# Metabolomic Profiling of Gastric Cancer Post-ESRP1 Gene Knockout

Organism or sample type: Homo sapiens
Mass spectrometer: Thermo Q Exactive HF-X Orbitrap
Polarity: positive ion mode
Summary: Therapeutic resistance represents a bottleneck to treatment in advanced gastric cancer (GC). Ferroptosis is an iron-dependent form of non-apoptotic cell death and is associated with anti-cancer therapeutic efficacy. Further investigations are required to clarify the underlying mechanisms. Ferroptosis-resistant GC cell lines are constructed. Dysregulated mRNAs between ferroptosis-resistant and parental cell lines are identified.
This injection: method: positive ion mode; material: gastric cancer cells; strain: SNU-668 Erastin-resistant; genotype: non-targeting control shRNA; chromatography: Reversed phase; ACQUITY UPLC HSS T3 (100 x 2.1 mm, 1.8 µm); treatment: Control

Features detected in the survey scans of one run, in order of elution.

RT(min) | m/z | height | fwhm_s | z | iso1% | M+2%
6.18 | 452.321 | 3.0e6 | 2 | - | - | -
6.18 | 385.255 | 3.0e6 | 3 | - | - | -
6.18 | 74.061 | 2.9e6 | 37 | - | - | -
6.18 | 445.312 | 2.8e6 | 3 | - | - | -
6.18 | 111.020 | 2.4e6 | 21 | - | - | -
6.18 | 442.351 | 2.3e6 | 2 | - | - | -
6.18 | 448.340 | 1.1e6 | 5 | - | - | -
6.18 | 110.020 | 6.2e6 | 21 | - | - | -
6.18 | 355.244 | 5.4e6 | 4 | 1 | 19 | -
6.18 | 415.302 | 5.4e6 | 3 | 1 | 32 | -
6.18 | 151.072 | 3.3e6 | 3 | - | - | -
6.18 | 357.259 | 2.6e6 | 3 | - | - | -
6.18 | 195.098 | 2.2e6 | 3 | - | - | -
6.18 | 225.145 | 1.7e6 | 4 | - | - | -
6.18 | 197.037 | 1.7e6 | 17 | - | - | -
6.18 | 223.130 | 1.3e6 | 3 | - | - | -
6.18 | 299.175 | 1.2e6 | 2 | - | - | -
6.18 | 85.088 | 1.1e6 | 3 | - | - | -
6.18 | 266.284 | 1.0e6 | 2 | - | - | -
6.18 | 246.242 | 7.9e5 | 4 | - | - | -
6.19 | 418.388 | 6.6e6 | 3 | 1 | 24 | -
6.19 | 282.272 | 4.1e6 | 4 | - | - | -
6.19 | 239.161 | 3.8e6 | 3 | - | - | -
6.19 | 433.177 | 3.0e6 | 3 | - | - | -
6.19 | 714.493 | 2.4e6 | 3 | - | - | -
6.19 | 424.341 | 2.3e6 | 5 | - | - | -
6.19 | 252.268 | 1.5e6 | 3 | - | - | -
6.19 | 181.119 | 1.1e6 | 3 | - | - | -
6.19 | 264.268 | 1.1e6 | 3 | - | - | -
6.19 | 435.174 | 8.6e5 | 2 | - | - | -
6.20 | 186.185 | 9.5e6 | 3 | - | - | -
6.20 | 84.067 | 3.7e6 | 7 | - | - | -
6.20 | 294.242 | 2.6e6 | 7 | - | - | -
6.20 | 122.126 | 2.6e6 | 27 | - | - | -
6.20 | 281.295 | 2.0e6 | 4 | - | - | -
6.20 | 426.371 | 1.4e6 | 4 | - | - | -
6.20 | 89.060 | 9.0e5 | 10 | - | - | -
6.21 | 342.372 | 3.3e6 | 3 | 1 | 33 | -
6.21 | 284.331 | 1.1e6 | 2 | - | - | -
6.21 | 95.049 | 9.6e5 | 6 | - | - | -
6.21 | 352.318 | 8.4e5 | 2 | - | - | -
6.22 | 281.164 | 3.5e6 | 7 | - | - | -
6.22 | 425.343 | 2.2e6 | 3 | - | - | -
6.22 | 89.507 | 1.6e6 | 10 | - | - | -
6.22 | 287.313 | 1.2e6 | 4 | - | - | -
6.22 | 328.320 | 1.1e6 | 2 | - | - | -
6.22 | 316.224 | 8.6e5 | 3 | - | - | -
6.22 | 664.461 | 2.4e6 | 2 | - | - | -
6.22 | 249.185 | 2.2e6 | 4 | - | - | -
6.22 | 708.487 | 1.7e6 | 3 | - | - | -
6.22 | 456.324 | 1.2e6 | 9 | - | - | -
6.22 | 474.353 | 8.5e5 | 5 | - | - | -
6.22 | 351.213 | 8.2e5 | 2 | - | - | -
6.22 | 249.157 | 8.1e5 | 5 | - | - | -
6.23 | 323.211 | 4.8e6 | 2 | - | - | -
6.23 | 444.367 | 2.3e6 | 3 | - | - | -
6.23 | 235.169 | 2.0e6 | 1 | - | - | -
6.23 | 360.362 | 1.9e6 | 3 | - | - | -
6.23 | 277.216 | 1.0e6 | 7 | - | - | -
6.24 | 414.357 | 9.9e6 | 3 | 1 | 32 | -
6.24 | 286.310 | 5.1e6 | 5 | - | - | -
6.24 | 620.435 | 3.1e6 | 2 | 1 | 35 | -
6.24 | 576.409 | 2.5e6 | 3 | - | - | -
6.24 | 105.043 | 1.0e6 | 5 | - | - | -
6.25 | 399.177 | 5.7e6 | 3 | - | - | -
6.25 | 378.248 | 3.3e6 | 3 | - | - | -
6.25 | 259.153 | 1.8e6 | 6 | - | - | -
6.25 | 129.018 | 1.5e6 | 4 | - | - | -
6.25 | 185.081 | 1.5e6 | 4 | - | - | -
6.25 | 542.323 | 1.1e6 | 2 | - | - | -
6.25 | 413.265 | 8.2e5 | 4 | - | - | -
6.25 | 428.381 | 5.1e6 | 7 | - | - | -
6.25 | 212.201 | 4.7e6 | 5 | - | - | -
6.25 | 167.034 | 4.3e6 | 3 | - | - | -
6.25 | 342.167 | 1.6e6 | 2 | - | - | -
6.25 | 139.039 | 1.4e6 | 2 | - | - | -
6.25 | 500.276 | 1.2e6 | 2 | - | - | -
6.26 | 317.114 | 1.3e7 | 3 | 1 | 20 | -
6.26 | 191.070 | 1.0e7 | 3 | 1 | 10 | -
6.26 | 205.086 | 7.9e6 | 3 | - | - | -
6.26 | 121.028 | 5.5e6 | 3 | - | - | -
6.26 | 190.050 | 3.9e6 | 3 | - | - | -
6.26 | 532.383 | 2.2e6 | 3 | - | - | -
6.26 | 331.145 | 1.4e6 | 15 | - | - | -
6.26 | 312.326 | 1.3e6 | 12 | - | - | -
6.26 | 337.234 | 1.1e6 | 4 | - | - | -
6.26 | 733.554 | 1.1e6 | 12 | - | - | -
6.26 | 246.242 | 1.1e6 | 3 | - | - | -
6.26 | 315.195 | 9.7e5 | 4 | - | - | -
6.26 | 470.383 | 8.4e5 | 2 | - | - | -
6.27 | 261.221 | 6.5e6 | 3 | 1 | 24 | -
6.27 | 334.214 | 3.0e6 | 4 | - | - | -
6.27 | 446.420 | 2.8e6 | 3 | - | - | -
6.27 | 335.218 | 2.5e6 | 3 | - | - | -
6.27 | 493.312 | 1.9e6 | 4 | - | - | -
6.27 | 728.520 | 1.9e6 | 11 | - | - | -
6.27 | 112.018 | 1.2e6 | 3 | - | - | -
6.28 | 402.393 | 1.1e7 | 4 | 1 | 25 | -
6.28 | 255.243 | 2.2e6 | 3 | - | - | -
6.28 | 82.945 | 1.9e6 | 24 | - | - | -
